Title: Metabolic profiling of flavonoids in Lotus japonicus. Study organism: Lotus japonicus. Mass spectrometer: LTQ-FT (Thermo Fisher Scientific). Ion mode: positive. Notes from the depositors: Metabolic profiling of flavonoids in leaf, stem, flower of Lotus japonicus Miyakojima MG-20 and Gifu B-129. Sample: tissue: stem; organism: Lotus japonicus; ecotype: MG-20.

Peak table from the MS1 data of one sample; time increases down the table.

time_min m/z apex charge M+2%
17.74 897.3654 9.8e3 - -
17.74 374.8991 9.5e3 - -
17.74 613.3213 5.8e3 - -
17.74 1124.7416 5.1e3 - -
17.74 561.8589 4.6e3 - -
17.74 569.8344 2.8e3 - -
17.80 1124.6096 9.2e3 - -
17.80 1105.7066 5.7e3 - -
17.80 559.8526 3.0e3 - -
17.86 299.5791 7.6e3 - -
17.86 380.0275 5.7e3 - -
17.92 599.1466 1.4e4 - -
17.92 280.9195 6.2e3 - -
17.98 294.2639 2.3e4 - -
17.98 327.0479 1.0e4 - -
17.98 207.1591 7.5e3 - -
17.98 287.1619 4.4e3 - -
17.98 270.1401 3.1e3 - -
18.04 235.1804 2.1e4 - -
18.04 405.4593 9.5e3 - -
18.04 305.1443 5.5e3 - -
18.04 1120.6878 4.1e3 - -
18.11 414.2836 1.3e4 - -
18.11 374.8994 9.1e3 - -
18.11 919.3483 7.4e3 - -
18.11 818.4126 7.1e3 - -
18.17 570.8281 1.2e4 - -
18.17 811.3968 7.3e3 - -
18.17 372.2381 6.6e3 - -
18.17 569.8191 4.5e3 - -
18.30 587.2454 1.3e4 - -
18.43 570.3256 1.8e4 - -
18.43 559.3624 1.1e4 - -
18.43 460.1218 1.0e4 - -
18.43 552.3550 5.8e3 - -
18.43 551.8453 3.9e3 - -
18.50 367.2297 4.9e3 - -
18.57 250.2093 6.1e3 - -
18.57 1125.6103 4.6e3 - -
18.57 405.7091 4.6e3 - -
18.63 378.0301 1.4e4 - -
18.63 1119.6828 9.3e3 - -
18.63 540.9472 9.0e3 - -
18.63 609.2584 7.8e3 - -
18.63 562.3598 4.6e3 - -
18.63 281.1723 3.8e3 - -
18.63 375.2335 3.7e3 - -
18.69 294.2640 2.1e4 - -
18.69 610.2714 1.4e4 - -
18.75 391.2845 9.4e3 - -
18.75 252.2168 4.9e3 - -
18.81 546.1786 2.1e4 2 -
18.81 671.1594 1.1e4 - -
18.81 536.2457 1.0e4 - -
18.81 375.2264 4.6e3 - -
18.81 1123.7574 4.5e3 - -
18.81 203.0941 4.3e3 - -
18.87 304.6408 2.5e4 2 -
18.87 538.1825 1.9e4 - -
18.87 530.2040 1.8e4 2 -
18.87 304.6384 1.6e4 - -
18.87 667.7451 1.5e4 - -
18.87 374.5652 1.5e4 3 -
18.87 408.6337 9.3e3 - -
18.87 572.1306 8.9e3 - -
18.87 280.9221 7.9e3 - -
18.87 203.0954 6.8e3 - -
18.87 1146.7093 6.5e3 - -
18.87 269.0948 5.3e3 - -
18.87 270.6006 4.0e3 - -
18.87 1123.7849 3.9e3 - -
18.93 1126.6447 7.6e3 - -
18.93 812.4194 7.4e3 - -
18.99 570.8279 1.2e4 - -
18.99 818.4133 1.0e4 - -
18.99 559.8647 7.6e3 - -
18.99 1110.6665 7.4e3 - -
18.99 207.1591 5.5e3 - -
19.05 1121.7330 8.4e3 - -
19.05 1124.7426 8.0e3 - -
19.05 1253.5346 7.0e3 - -
19.05 224.1857 5.6e3 - -
19.05 563.3450 5.5e3 - -
19.11 235.1804 2.2e4 - -
19.11 1127.6930 1.3e4 - -
19.11 559.3524 5.0e3 - -
19.11 1101.6259 4.4e3 - -
19.17 821.9083 8.6e3 - -
19.17 1147.7123 3.3e3 - -
19.36 890.3690 2.8e4 - -
19.36 603.1716 1.7e4 - -
19.36 405.2083 1.5e4 - -
19.36 374.8915 1.1e4 - -
19.36 305.1424 1.1e4 - -
19.36 561.8594 5.8e3 - -
19.36 367.2379 5.5e3 - -
19.42 538.1719 1.2e4 - -
19.42 269.3441 1.0e4 - -
19.42 354.0512 9.4e3 - -
19.42 367.2323 9.3e3 - -
19.42 272.1910 6.8e3 - -
19.47 531.1971 2.0e4 - -
19.47 1103.6633 1.4e4 - -
19.47 572.1306 1.3e4 - -
19.47 376.0333 1.3e4 - -
19.47 260.1085 9.5e3 - -
19.47 204.3180 8.2e3 - -
19.53 269.3468 2.8e4 - -
19.53 536.2456 2.6e4 - -
19.53 417.1273 2.0e4 - -
19.53 270.6001 2.0e4 - -
19.53 408.6336 2.0e4 - -
19.53 278.1400 1.7e4 - -
19.53 613.3211 1.4e4 - -
19.53 416.6196 1.3e4 - -
19.53 1123.7407 1.1e4 - -
19.53 270.5972 9.1e3 - -
19.53 204.3196 8.6e3 - -
19.59 563.1831 2.6e4 - -
19.59 305.1709 2.3e4 - -
19.59 269.3478 2.3e4 - -
19.59 543.1768 2.2e4 - -
19.59 593.1425 1.5e4 - -
19.59 405.2114 1.0e4 - -
19.59 305.1396 7.8e3 - -
19.65 405.4581 1.2e4 - -
19.71 609.2585 6.3e3 - -
19.71 203.0948 5.5e3 - -
19.77 304.6411 2.4e4 - -
19.77 1119.6842 1.3e4 - -
19.77 1121.7334 7.9e3 - -
19.83 355.1503 1.3e4 - -
19.90 1124.7439 5.3e3 - -
20.03 235.1804 2.3e4 1 -
20.03 280.9219 5.1e3 - -
20.03 573.3780 5.0e3 - -
20.03 375.2303 3.4e3 - -
20.16 380.0323 2.7e4 - -
20.16 1147.7582 2.4e4 - -
20.16 294.2639 2.2e4 - -
20.16 569.8179 5.7e3 - -
20.22 540.9473 1.2e4 - -
20.29 376.0327 1.6e4 - -
20.29 374.8997 9.2e3 - -
20.29 252.2170 5.8e3 - -
20.29 559.3542 5.2e3 - -
20.29 367.5699 4.3e3 - -
20.29 1146.7082 4.2e3 - -
20.35 812.4188 9.1e3 - -
20.35 811.3961 8.2e3 - -
20.35 1126.6447 7.8e3 - -
20.35 367.2294 5.4e3 - -
20.35 203.0947 5.3e3 - -
20.42 355.1001 1.4e4 - -
20.48 287.1618 6.1e3 - -
20.48 1123.7858 4.9e3 - -
20.55 280.9219 6.5e3 - -
20.61 294.2639 2.2e4 - -
20.61 379.0387 1.6e4 - -
20.61 250.2094 9.2e3 - -
20.61 375.2258 3.9e3 - -
20.74 260.1129 2.1e4 - -
20.74 1142.6600 1.0e4 - -
20.74 272.1912 7.0e3 - -
20.74 1123.5521 4.6e3 - -
20.74 382.0287 4.0e3 - -
20.81 270.1384 4.6e3 - -
20.87 229.1410 5.4e3 - -
20.87 207.1595 4.8e3 - -
20.94 551.8548 1.3e4 - -
20.94 282.0948 8.7e3 - -
20.94 224.1856 8.4e3 - -
20.94 367.5649 4.0e3 - -
20.94 203.0938 3.7e3 - -
20.94 281.1732 3.6e3 - -
21.00 374.8935 1.1e4 - -
21.07 1125.6104 4.7e3 - -
21.13 207.1590 6.1e3 - -
21.20 405.4591 1.2e4 - -
21.20 552.3545 7.1e3 - -
21.20 295.2673 4.5e3 - -
21.20 569.8344 4.0e3 - -
21.39 375.2317 4.0e3 - -
21.46 250.2093 8.6e3 - -
21.46 224.1856 6.5e3 - -
21.46 203.0948 5.1e3 - -
21.58 378.0302 1.7e4 - -
21.58 287.1619 6.1e3 - -
21.58 1101.6265 6.0e3 1 -
21.65 405.4585 1.0e4 - -
21.65 1110.6668 8.1e3 - -
21.65 405.7096 6.1e3 - -
21.65 551.3360 5.2e3 - -
21.65 207.1590 5.2e3 - -
21.65 224.7349 2.9e3 - -
21.72 235.1804 2.3e4 - -
21.72 821.4062 1.2e4 2 -
21.72 818.4129 6.6e3 - -
21.72 1120.6868 5.3e3 - -
21.78 294.2638 2.2e4 - -
21.78 405.4619 8.5e3 - -
21.78 375.2343 4.6e3 - -
21.85 260.1128 1.5e4 - -
21.85 811.3961 1.0e4 - -
21.85 1125.6083 5.4e3 - -
21.85 281.1709 4.6e3 - -
21.91 1140.6118 8.2e3 - -
21.91 541.2815 7.1e3 - -
21.91 569.8334 5.9e3 - -
21.91 252.2169 2.7e3 - -
21.98 294.2639 2.4e4 - -
22.11 551.8548 1.2e4 - -
22.11 540.9472 8.2e3 - -
22.11 367.5696 2.8e3 - -
22.18 381.0360 6.2e3 - -
22.24 235.1805 2.5e4 - -
22.24 570.8281 1.2e4 - -
22.31 569.8183 5.3e3 - -
22.37 1148.7620 1.0e4 - -
22.44 280.9233 6.3e3 - -
22.50 550.8490 2.4e4 - -
22.50 391.2845 1.0e4 - -
22.56 271.1109 2.8e4 - -
22.56 892.3853 2.3e4 - -
22.56 405.2082 2.0e4 - -
22.56 468.1454 1.0e4 - -
22.56 336.3918 9.6e3 - -
22.56 205.8311 8.0e3 - -
22.56 608.2061 7.3e3 - -
22.56 205.8324 6.2e3 - -
22.62 567.2148 2.5e4 - -
22.62 545.2224 2.4e4 - -
22.62 304.6382 1.7e4 2 -
22.62 271.3630 1.6e4 - -
22.62 424.1815 1.6e4 - -
22.62 403.6743 1.5e4 - -
22.62 1123.7406 1.4e4 - -
22.62 305.1420 1.2e4 - -
22.62 675.1904 1.1e4 - -
22.62 405.4591 1.1e4 - -
22.62 261.6249 9.6e3 - -
22.62 818.4131 9.4e3 - -
22.62 563.3449 7.8e3 - -
22.62 1105.7107 7.6e3 - -
22.62 1123.7839 6.7e3 - -
22.62 280.9167 6.4e3 - -
22.62 282.0949 6.1e3 - -
22.62 1102.6326 5.6e3 - -
22.68 540.2767 2.6e4 - -
22.68 1109.6630 1.5e4 - -
22.68 374.8917 1.3e4 3 -
22.68 808.3296 1.0e4 - -
22.68 1126.6458 9.5e3 - -
22.68 203.0949 7.3e3 - -
22.68 281.1730 6.4e3 - -
22.68 367.2346 6.0e3 - -
22.68 281.1703 5.4e3 - -
22.68 261.6229 5.1e3 - -
22.74 607.2030 2.5e4 - -
22.74 610.2719 2.1e4 - -
22.74 1123.6051 1.9e4 1 29
22.74 376.0330 1.6e4 - -
22.74 562.8363 1.4e4 2 -
22.74 561.8585 7.3e3 - -
22.74 367.2296 6.6e3 - -
22.74 203.0931 5.4e3 - -
22.80 446.1635 2.7e4 - -
22.80 280.9197 9.7e3 - -
22.80 551.3437 7.6e3 - -
22.80 207.1591 6.0e3 - -
22.86 561.8634 5.0e3 - -
22.92 375.0925 1.6e4 - -
22.99 1142.6600 9.2e3 - -
22.99 224.1855 8.1e3 - -
23.05 474.1661 1.1e4 - -
23.05 277.1391 4.7e3 - -
23.12 294.2639 2.3e4 - -
23.12 377.0416 1.6e4 - -
23.12 260.1128 1.2e4 - -
23.12 270.1379 3.4e3 - -
23.12 224.7348 2.8e3 - -
23.16 235.1805 2.4e4 - -
23.16 381.0357 6.3e3 - -
23.16 573.3790 5.6e3 - -
23.22 1147.7582 2.5e4 - -
23.22 380.0277 6.4e3 - -
23.22 223.5031 5.7e3 - -
23.22 810.3746 3.1e3 - -
23.29 570.8283 1.1e4 - -
23.29 287.1617 7.4e3 - -
23.29 252.2170 7.1e3 - -
23.29 1146.7101 6.0e3 1 -
23.29 569.8179 5.8e3 - -
23.29 367.5636 4.7e3 - -
23.29 391.2921 3.2e3 - -
23.35 530.1920 2.4e4 - -
23.35 375.2314 4.0e3 - -
23.42 224.1856 7.4e3 - -
23.42 818.9145 7.4e3 - -
23.48 280.9242 3.9e3 - -
23.55 405.7099 4.8e3 - -
23.61 551.8547 1.1e4 - -
23.68 405.4590 1.2e4 - -
23.68 260.1127 9.4e3 - -
23.68 1101.6269 5.5e3 - -
23.68 1123.5454 3.2e3 - -
23.74 267.2359 5.5e3 - -
23.74 223.5049 5.3e3 - -
23.81 559.3548 6.0e3 - -
23.87 207.1591 5.3e3 - -
23.87 277.1394 5.3e3 - -
23.87 1123.7577 4.7e3 - -
23.87 270.1398 3.1e3 - -
23.94 294.2639 2.2e4 - -
23.94 821.4061 1.2e4 - -
24.00 250.2093 1.1e4 - -
24.00 287.1619 6.4e3 - -
24.00 375.2256 6.0e3 - -
24.00 305.1442 5.3e3 - -
24.00 563.3501 3.6e3 - -
24.00 379.0334 3.4e3 - -
24.00 821.3828 3.1e3 - -
24.07 375.2334 4.2e3 - -
24.13 260.1127 1.2e4 - -
24.13 308.0005 5.4e3 - -
24.13 559.8717 5.1e3 - -
24.19 1121.7354 8.0e3 - -
24.19 551.8454 4.7e3 - -
24.26 235.1805 2.7e4 1 -
24.26 812.4203 1.0e4 - -
24.26 811.3961 9.2e3 - -
24.26 374.5503 4.2e3 - -
24.26 559.8565 3.9e3 - -
24.39 1119.6841 1.0e4 - -
24.39 375.2318 4.4e3 - -
24.45 260.1128 1.1e4 - -
24.45 559.8642 8.1e3 - -
24.45 207.1591 7.7e3 - -
24.45 224.1856 7.6e3 - -
24.52 267.2358 6.5e3 - -
24.58 376.0318 1.7e4 - -
24.58 281.1701 4.5e3 - -
24.64 419.1186 2.7e4 - -
24.64 609.1931 2.3e4 - -
24.64 205.0959 2.0e4 - -
24.64 367.2298 7.9e3 - -
24.71 311.6047 2.5e4 - -
24.71 311.6038 2.2e4 - -
24.71 457.0746 2.0e4 - -
24.71 246.1236 1.0e4 - -
24.71 551.3438 7.6e3 - -
24.71 405.2032 7.2e3 2 -
24.76 1139.6093 1.7e4 1 -
24.76 569.8272 1.2e4 - -
24.76 280.9192 9.4e3 - -
24.76 250.2095 8.9e3 - -
24.76 266.2302 6.7e3 - -
24.76 562.3605 5.1e3 - -
24.76 1123.8009 4.2e3 - -
24.80 260.1129 1.0e4 - -
24.80 569.8333 6.3e3 - -
24.80 203.0943 4.0e3 - -
24.80 367.5672 3.7e3 - -
24.86 380.0276 6.7e3 - -
24.86 367.2380 5.5e3 - -
24.92 377.0416 1.9e4 - -
24.99 559.3690 5.7e3 - -
25.12 229.1410 4.3e3 - -
25.23 367.2298 6.6e3 - -
25.23 405.7088 5.2e3 - -
25.23 224.7349 3.8e3 - -
25.29 559.8566 4.9e3 - -
25.35 818.4137 6.4e3 - -
25.35 270.1392 3.8e3 - -
25.48 363.1399 2.8e4 - -
25.48 718.2928 1.7e4 - -
25.48 376.0330 1.6e4 - -
25.48 405.4522 5.7e3 - -
25.74 1101.6285 4.1e3 - -
25.80 1124.7425 8.8e3 - -
25.87 294.2638 2.5e4 1 -
25.87 1105.7098 5.6e3 - -
25.87 1120.6838 4.6e3 - -
25.87 378.0449 3.1e3 - -
25.93 570.3255 1.9e4 - -
25.93 1125.5973 2.8e3 - -
25.99 260.1127 7.2e3 - -
26.06 377.0416 1.9e4 - -
26.06 252.2168 6.6e3 - -
26.06 236.1838 5.1e3 - -
26.12 559.3542 5.5e3 - -
26.12 551.3364 5.1e3 - -
26.12 1147.7097 4.7e3 - -
26.19 272.1912 9.1e3 - -
26.19 367.2292 6.7e3 - -
26.19 367.5697 4.5e3 - -
26.19 1088.6835 4.0e3 - -
26.19 569.8187 3.9e3 - -
26.25 811.3962 1.0e4 - -
26.25 405.7103 6.1e3 - -
